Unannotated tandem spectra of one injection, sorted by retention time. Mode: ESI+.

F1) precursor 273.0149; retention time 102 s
mass/charge,Rel. Int. [%]
57.0270,7
85.9816,6
92.9309,8
94.9301,19
100.9682,6
122.9242,8
188.8966,8
204.8700,15
255.0042,100
273.0151,78

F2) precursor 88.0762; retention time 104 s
mass/charge,Rel. Int. [%]
70.0658,24
71.0498,100
88.0763,31

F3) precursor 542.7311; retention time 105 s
mass/charge,Rel. Int. [%]
122.9247,100
206.8858,88
290.8471,31

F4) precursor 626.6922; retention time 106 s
mass/charge,Rel. Int. [%]
122.9248,97
206.8858,100
290.8470,61

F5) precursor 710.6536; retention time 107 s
mass/charge,Rel. Int. [%]
122.9248,85
206.8859,100
290.8470,66

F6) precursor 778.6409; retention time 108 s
mass/charge,Rel. Int. [%]
122.9247,100
190.9120,8
206.8858,76
274.8730,21
290.8472,69
358.8336,5
420.8046,5
442.7955,7
636.3756,6
680.0022,5

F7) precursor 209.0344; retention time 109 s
mass/charge,Rel. Int. [%]
74.0606,4
121.9662,5
122.9247,39
124.9229,77
135.9820,5
153.9925,100
192.0687,4
209.0345,31

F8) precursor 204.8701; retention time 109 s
mass/charge,Rel. Int. [%]
59.0610,6
94.9301,100
105.9349,4
121.9168,6
128.9510,11
131.9742,6
163.9402,10
165.9865,4
204.8702,9

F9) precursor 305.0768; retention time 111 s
mass/charge,Rel. Int. [%]
66.0956,3
94.9299,4
122.9248,11
190.9738,3
204.2370,3
219.2804,3
241.8686,4
275.2048,3
287.0660,15
305.0776,100

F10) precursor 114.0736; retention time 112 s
mass/charge,Rel. Int. [%]
72.9378,68
73.0475,93
90.9482,26
91.0579,100
108.9586,5

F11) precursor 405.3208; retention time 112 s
mass/charge,Rel. Int. [%]
122.9249,9
151.0241,56
169.0346,100
387.3118,5
405.3213,42

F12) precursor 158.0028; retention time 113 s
mass/charge,Rel. Int. [%]
54.9476,7
70.9425,6
78.9975,9
84.9602,28
95.9738,7
97.0080,27
106.9924,79
111.9688,45
125.0028,100
135.8413,5

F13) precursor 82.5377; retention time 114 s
mass/charge,Rel. Int. [%]
54.4905,4
56.0502,5
62.0245,37
64.2065,5
65.2601,4
71.0298,100
79.3445,4

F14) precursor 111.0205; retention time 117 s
mass/charge,Rel. Int. [%]
70.0658,13
78.9996,15
88.0048,100
97.0100,17

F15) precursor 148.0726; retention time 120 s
mass/charge,Rel. Int. [%]
80.9932,7
90.9037,9
99.0037,23
104.0089,13
104.0712,5
113.9639,9
122.0195,100
131.9300,10
131.9746,5
132.0038,52

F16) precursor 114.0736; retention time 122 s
mass/charge,Rel. Int. [%]
68.0501,5
72.9378,92
73.0474,79
90.9482,25
91.0579,100

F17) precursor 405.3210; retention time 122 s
mass/charge,Rel. Int. [%]
135.0292,5
151.0242,54
169.0347,100
405.3214,40

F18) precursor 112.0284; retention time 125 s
mass/charge,Rel. Int. [%]
56.9654,12
66.0051,11
70.0656,4
75.0103,100
84.0156,98
89.0025,20
90.0156,4
93.0209,8

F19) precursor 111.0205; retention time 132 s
mass/charge,Rel. Int. [%]
69.0454,5
78.9995,18
79.0184,4
88.0048,100
97.0100,18

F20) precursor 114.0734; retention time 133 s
mass/charge,Rel. Int. [%]
68.0502,7
72.9378,74
73.0475,81
90.9482,23
91.0579,100

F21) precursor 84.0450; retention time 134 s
mass/charge,Rel. Int. [%]
56.0501,24
72.0285,6
84.0449,100

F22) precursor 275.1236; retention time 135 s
mass/charge,Rel. Int. [%]
70.0658,10
114.0553,69
116.0708,18
128.0710,11
142.0863,14
158.0400,7
174.0762,21
186.0762,14
229.1181,8
275.1230,100

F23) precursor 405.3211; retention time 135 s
mass/charge,Rel. Int. [%]
135.0293,5
151.0242,52
169.0346,100
405.3212,35

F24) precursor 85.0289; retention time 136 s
mass/charge,Rel. Int. [%]
52.9838,4
57.0342,21
68.0501,7
85.0290,100

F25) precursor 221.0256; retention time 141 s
mass/charge,Rel. Int. [%]
133.9747,21
141.0251,10
143.9968,10
152.0410,22
160.9933,15
162.0076,8
175.0012,22
177.0363,100
193.0114,9
195.0470,7

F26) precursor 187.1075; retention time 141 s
mass/charge,Rel. Int. [%]
100.0248,6
116.0709,18
118.0352,14
128.0195,27
136.0456,5
146.0299,100
159.0616,9
164.0404,17
187.1078,4

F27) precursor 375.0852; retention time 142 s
mass/charge,Rel. Int. [%]
83.0222,100
139.0115,44
143.0414,38
161.0520,84
172.0679,21
179.0625,25
199.0438,95
203.0735,13
215.0736,40
233.0839,15

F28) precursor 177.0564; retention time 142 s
mass/charge,Rel. Int. [%]
61.0403,100
62.0374,16
62.0437,24
74.0243,14
115.9796,24
117.0298,9
118.0330,17
131.9745,23
135.0594,8
160.0565,8

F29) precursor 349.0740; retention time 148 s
mass/charge,Rel. Int. [%]
159.0192,19
171.0189,22
172.9762,10
177.0299,14
185.0424,14
187.0582,12
189.0295,16
288.9982,30
331.0638,100
349.0739,78

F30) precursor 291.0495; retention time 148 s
mass/charge,Rel. Int. [%]
97.9918,17
116.0021,18
157.0347,16
172.9756,40
190.9864,52
208.9970,31
214.0023,87
229.0191,19
232.0129,100
250.0235,29

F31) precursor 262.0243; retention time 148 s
mass/charge,Rel. Int. [%]
84.9603,28
131.9745,27
143.9969,100
148.9771,24
162.0074,74
166.9875,21
174.9927,28
193.0033,92
202.9873,41
203.0338,23

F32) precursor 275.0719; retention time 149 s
mass/charge,Rel. Int. [%]
118.0352,8
126.0402,28
144.0506,100
154.0349,11
162.0610,30
170.0298,56
172.0454,29
188.0404,83
216.0352,73
234.0457,31

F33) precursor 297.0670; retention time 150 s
mass/charge,Rel. Int. [%]
140.0301,6
166.0455,100
178.0092,5
192.0248,31
196.0202,6
220.0199,5
238.0299,10

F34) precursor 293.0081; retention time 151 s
mass/charge,Rel. Int. [%]
149.0028,19
149.0390,79
175.0184,24
176.9975,100
193.0033,34
195.0079,47
200.9972,20
202.9873,15
247.0028,17
293.0067,12

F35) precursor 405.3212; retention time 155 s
mass/charge,Rel. Int. [%]
135.0290,6
151.0241,47
169.0346,100
190.9859,5
270.9517,6
387.3122,4
405.3210,41

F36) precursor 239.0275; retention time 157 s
mass/charge,Rel. Int. [%]
171.9220,5
179.9907,19
185.9012,4
198.0013,100
215.9111,7
215.9364,4
216.0118,28
233.9229,5
239.0278,5

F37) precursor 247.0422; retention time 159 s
mass/charge,Rel. Int. [%]
116.0023,5
142.0177,4
147.0309,12
160.0275,4
187.9167,11
188.0582,7
206.0333,5
228.9434,23
229.1187,4
247.0424,100

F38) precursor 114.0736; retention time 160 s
mass/charge,Rel. Int. [%]
72.9378,48
73.0475,89
79.0549,4
90.9483,14
91.0579,100

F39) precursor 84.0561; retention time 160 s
mass/charge,Rel. Int. [%]
56.0502,44
56.9268,3
67.0730,3
74.9173,3
84.0562,100

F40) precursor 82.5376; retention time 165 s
mass/charge,Rel. Int. [%]
55.0549,7
56.0501,8
62.0245,33
71.0298,100

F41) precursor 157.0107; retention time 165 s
mass/charge,Rel. Int. [%]
70.0658,100
111.0921,5
116.0709,61

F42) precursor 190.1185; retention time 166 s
mass/charge,Rel. Int. [%]
84.9603,8
98.9846,100
130.0498,8
130.9667,6
131.0534,17
148.9772,19
149.0451,4
166.9874,22
167.0555,8
173.0210,37

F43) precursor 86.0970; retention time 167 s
mass/charge,Rel. Int. [%]
58.0658,18
58.9526,4
69.0706,23
86.0970,100

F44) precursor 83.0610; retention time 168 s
mass/charge,Rel. Int. [%]
55.0549,20
56.0501,15
62.0244,15
71.0297,29
72.0283,12
83.0610,100

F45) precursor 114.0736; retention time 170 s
mass/charge,Rel. Int. [%]
72.9377,23
73.0474,77
86.0605,4
90.9482,6
91.0579,100

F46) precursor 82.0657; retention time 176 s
mass/charge,Rel. Int. [%]
53.0029,100
53.9981,14
67.9898,14
71.0297,14
82.0656,18

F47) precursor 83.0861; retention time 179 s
mass/charge,Rel. Int. [%]
55.0549,100
83.0861,11

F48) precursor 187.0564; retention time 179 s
mass/charge,Rel. Int. [%]
84.9603,7
100.0247,9
113.0002,22
116.9520,11
118.0351,13
119.9754,19
128.0194,30
146.0299,100
159.0616,7
164.0403,17

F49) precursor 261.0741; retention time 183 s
mass/charge,Rel. Int. [%]
135.9454,26
141.9587,42
145.9662,36
149.9612,26
159.9692,29
161.9611,37
173.9612,21
176.9807,100
205.9507,22
219.9664,44

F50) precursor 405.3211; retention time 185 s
mass/charge,Rel. Int. [%]
135.0294,7
151.0243,51
169.0347,100
171.0141,5
405.3218,29

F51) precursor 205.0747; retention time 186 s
mass/charge,Rel. Int. [%]
84.9603,100
102.9707,10
118.9429,11
128.9510,6
135.9702,15
136.9533,11
146.0301,12
163.0277,13
187.0087,6
187.0815,5

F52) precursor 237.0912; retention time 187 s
mass/charge,Rel. Int. [%]
106.9923,20
115.9796,14
125.0027,16
132.9874,40
134.9870,17
152.9976,23
159.9692,100
173.0133,16
177.9799,55
203.9951,16

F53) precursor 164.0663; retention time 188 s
mass/charge,Rel. Int. [%]
84.9603,20
85.9636,8
100.0249,7
118.0351,13
118.9677,9
119.9755,12
122.0195,100
128.0193,30
135.9700,6
146.0299,97

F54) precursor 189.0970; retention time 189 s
mass/charge,Rel. Int. [%]
68.9828,12
86.9933,73
105.0037,100
123.0140,13
129.0200,8
130.0172,8
147.0305,18
147.0503,46
148.0275,27
165.0608,13

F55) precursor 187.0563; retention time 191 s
mass/charge,Rel. Int. [%]
84.9603,11
100.0247,8
116.9520,11
118.0351,13
119.9754,25
128.0195,34
146.0299,100
159.0616,9
163.9648,7
164.0403,17

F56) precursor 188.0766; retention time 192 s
mass/charge,Rel. Int. [%]
86.9932,16
100.0248,13
105.0037,17
110.0090,8
118.0351,21
128.0194,52
146.0298,100
147.0306,13
147.0502,18
164.0403,17

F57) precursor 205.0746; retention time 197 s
mass/charge,Rel. Int. [%]
84.9603,100
102.9707,10
118.9429,16
135.9702,17
136.9532,14
146.0299,11
163.0277,12
176.9721,8
187.0088,6
187.0814,6

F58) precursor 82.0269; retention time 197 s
mass/charge,Rel. Int. [%]
53.0029,100
53.9982,14
60.0818,5
67.9900,14
80.0582,12

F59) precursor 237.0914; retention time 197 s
mass/charge,Rel. Int. [%]
106.9923,22
125.0028,23
132.9873,17
134.9870,16
152.9975,23
159.9692,100
173.0135,17
177.9798,50
203.9954,16
213.9227,19

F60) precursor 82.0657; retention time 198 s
mass/charge,Rel. Int. [%]
51.9539,6
53.0029,100
53.9982,12
67.9900,22
80.0584,14
82.0657,19

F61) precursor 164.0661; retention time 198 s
mass/charge,Rel. Int. [%]
84.9603,19
85.9637,6
100.0249,7
104.0091,10
118.0353,11
118.9677,9
119.9753,13
122.0195,100
128.0195,21
146.0299,74

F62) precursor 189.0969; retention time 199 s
mass/charge,Rel. Int. [%]
68.9828,12
86.9933,73
105.0037,100
121.9728,7
123.0140,15
129.0202,10
147.0307,17
147.0503,49
148.0275,20
165.0609,11

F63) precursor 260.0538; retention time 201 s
mass/charge,Rel. Int. [%]
115.9795,9
159.9692,58
173.0133,14
174.9849,18
175.9847,10
177.9799,22
199.9967,69
203.9952,12
218.0072,100
219.0308,21

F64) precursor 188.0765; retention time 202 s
mass/charge,Rel. Int. [%]
86.9933,20
100.0248,13
105.0037,20
110.0092,8
118.0352,18
128.0195,56
146.0299,100
147.0308,14
147.0503,23
164.0404,15

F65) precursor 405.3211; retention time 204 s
mass/charge,Rel. Int. [%]
151.0243,44
169.0346,100
171.0139,4
405.3215,35

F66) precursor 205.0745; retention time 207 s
mass/charge,Rel. Int. [%]
84.9603,100
90.9483,7
102.9706,11
118.9428,25
135.9701,18
136.9532,22
146.0298,10
163.0277,15
176.9719,13
187.0818,9

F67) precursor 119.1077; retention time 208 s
mass/charge,Rel. Int. [%]
60.0451,81
79.0185,100
88.0237,68
91.0546,31
92.0580,32
97.0082,26
97.9916,60
103.0548,69
116.0021,41

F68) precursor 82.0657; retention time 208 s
mass/charge,Rel. Int. [%]
52.0189,6
53.0029,100
53.9981,21
66.0403,5
67.9899,22
70.9809,5
80.0583,7
82.0657,13

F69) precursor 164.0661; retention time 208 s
mass/charge,Rel. Int. [%]
84.9602,16
85.9636,6
86.9563,7
116.9518,6
118.0352,11
118.9674,9
119.9753,14
122.0195,100
128.0194,20
146.0298,70

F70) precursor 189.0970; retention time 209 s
mass/charge,Rel. Int. [%]
68.9828,15
86.9933,70
105.0037,100
121.9729,8
123.0141,11
129.0197,9
147.0306,13
147.0503,45
148.0275,17
165.0606,11

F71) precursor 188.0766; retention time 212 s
mass/charge,Rel. Int. [%]
86.9932,25
100.0247,14
105.0037,28
110.0091,10
118.0352,18
128.0195,55
146.0299,100
147.0308,13
147.0502,31
164.0404,14

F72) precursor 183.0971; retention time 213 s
mass/charge,Rel. Int. [%]
56.9429,5
72.9377,12
80.9933,7
97.9693,20
99.0037,57
113.9640,100
131.9744,20
141.9587,33
159.9693,24

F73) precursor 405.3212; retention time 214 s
mass/charge,Rel. Int. [%]
135.0293,4
151.0242,54
169.0347,100
171.0138,5
405.3213,40

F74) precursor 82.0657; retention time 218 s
mass/charge,Rel. Int. [%]
53.0029,100
53.9981,18
67.9898,9
71.0297,10
78.0092,7
80.0582,8
82.0656,15

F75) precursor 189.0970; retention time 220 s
mass/charge,Rel. Int. [%]
68.9828,12
86.9933,65
105.0037,100
121.9730,10
123.0141,13
129.0203,8
147.0307,14
147.0504,44
148.0275,15
165.0610,12

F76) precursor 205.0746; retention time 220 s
mass/charge,Rel. Int. [%]
84.9603,100
102.9705,12
118.9429,37
128.9511,10
135.9701,21
136.9532,26
146.0301,10
163.0280,13
176.9720,14
187.0817,19

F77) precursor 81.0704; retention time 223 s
mass/charge,Rel. Int. [%]
53.0393,13
65.0393,3
79.0548,66
81.0705,100

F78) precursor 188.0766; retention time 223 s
mass/charge,Rel. Int. [%]
86.9932,31
100.0248,14
105.0037,36
110.0091,13
118.0352,16
128.0194,79
146.0299,100
147.0307,13
147.0502,41
164.0404,12

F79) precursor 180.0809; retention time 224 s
mass/charge,Rel. Int. [%]
84.9603,100
97.9916,12
102.9705,10
115.9642,7
117.9800,18
120.0238,8
133.9749,44
138.0342,92
143.9969,54
162.0075,70

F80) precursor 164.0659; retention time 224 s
mass/charge,Rel. Int. [%]
84.9602,16
85.9636,5
104.0091,9
116.9520,8
118.0353,7
118.9674,10
119.9755,16
122.0195,100
128.0194,18
146.0299,57

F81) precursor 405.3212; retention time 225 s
mass/charge,Rel. Int. [%]
135.0295,5
151.0242,47
169.0347,100
405.3214,37

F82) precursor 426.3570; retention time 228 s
mass/charge,Rel. Int. [%]
58.0699,4
62.0092,5
113.9717,4
141.0146,5
148.0185,4
149.0448,61
167.0554,100
214.1629,5
354.6816,5
398.4500,5

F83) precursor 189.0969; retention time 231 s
mass/charge,Rel. Int. [%]
68.9829,19
86.9933,79
105.0037,100
121.9728,14
123.0140,14
129.0202,11
147.0306,13
147.0503,49
148.0275,19
165.0607,11

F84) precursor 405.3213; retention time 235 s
mass/charge,Rel. Int. [%]
135.0295,8
151.0242,60
169.0346,100
405.3215,33

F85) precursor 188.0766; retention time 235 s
mass/charge,Rel. Int. [%]
86.9932,44
100.0247,15
105.0037,48
113.9641,19
118.0352,19
128.0194,100
146.0299,98
147.0502,58
164.0404,13
165.0607,13

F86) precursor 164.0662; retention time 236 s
mass/charge,Rel. Int. [%]
84.9603,8
100.0248,5
104.0090,8
116.9520,6
118.0352,6
118.9677,9
119.9754,13
122.0195,100
128.0195,13
146.0298,52

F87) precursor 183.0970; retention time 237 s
mass/charge,Rel. Int. [%]
72.9377,12
97.9692,18
99.0037,24
113.9639,100
131.9744,19
141.9586,35
159.9692,23

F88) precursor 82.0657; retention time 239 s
mass/charge,Rel. Int. [%]
52.0190,5
53.0029,100
53.9981,26
62.0244,8
67.9899,19
71.0298,30
78.0094,5
82.0658,19

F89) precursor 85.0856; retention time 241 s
mass/charge,Rel. Int. [%]
55.8552,5
58.0658,68
59.1918,6
68.7190,5
69.0706,100
71.0736,25
71.4325,6

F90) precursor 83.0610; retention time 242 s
mass/charge,Rel. Int. [%]
55.0549,100
71.0296,4
83.0609,23

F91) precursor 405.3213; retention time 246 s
mass/charge,Rel. Int. [%]
135.0294,5
151.0242,50
169.0347,100
405.3212,38

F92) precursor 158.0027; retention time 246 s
mass/charge,Rel. Int. [%]
56.9654,11
70.9423,7
78.9976,12
95.9737,10
97.0081,19
106.9923,83
111.9687,54
125.0027,100
129.9790,15
135.0329,9

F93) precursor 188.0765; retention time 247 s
mass/charge,Rel. Int. [%]
86.9932,47
105.0036,52
110.0090,28
113.9638,28
118.0349,26
128.0194,100
146.0298,77
147.0310,20
147.0501,58
165.0606,11

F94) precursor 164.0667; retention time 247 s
mass/charge,Rel. Int. [%]
104.0090,10
116.9519,4
118.9676,5
119.9755,8
122.0195,100
128.0196,6
146.0298,20

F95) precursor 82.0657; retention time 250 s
mass/charge,Rel. Int. [%]
51.9582,4
53.0029,89
53.9981,18
54.0109,5
62.0245,29
67.9899,18
71.0297,100
78.0094,6
82.0656,15

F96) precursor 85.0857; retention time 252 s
mass/charge,Rel. Int. [%]
58.0658,65
69.0342,4
69.0705,100
71.0736,30

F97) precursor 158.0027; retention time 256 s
mass/charge,Rel. Int. [%]
56.9655,7
70.9424,4
78.9976,13
95.9740,5
97.0080,22
106.9923,68
111.9687,32
125.0027,100
129.9792,9

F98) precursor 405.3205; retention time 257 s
mass/charge,Rel. Int. [%]
151.0242,51
169.0347,100
216.9519,6
405.3221,36

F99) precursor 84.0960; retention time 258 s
mass/charge,Rel. Int. [%]
53.0029,100
53.9982,19
67.9899,25
78.0092,6

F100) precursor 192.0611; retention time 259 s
mass/charge,Rel. Int. [%]
80.9931,14
99.0037,71
110.0090,19
123.9645,12
126.9986,26
128.0195,100
132.0036,27
150.0143,72
151.0241,9
169.0345,36

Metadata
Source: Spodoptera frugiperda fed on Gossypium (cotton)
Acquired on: Q Exactive
Preparation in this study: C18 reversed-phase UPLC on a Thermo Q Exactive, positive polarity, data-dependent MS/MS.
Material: larval midgut content
Method: C18 reversed phase UPLC, positive mode, Q Exactive
Title: Massive Cotton pos gutcontent faeces
MassIVE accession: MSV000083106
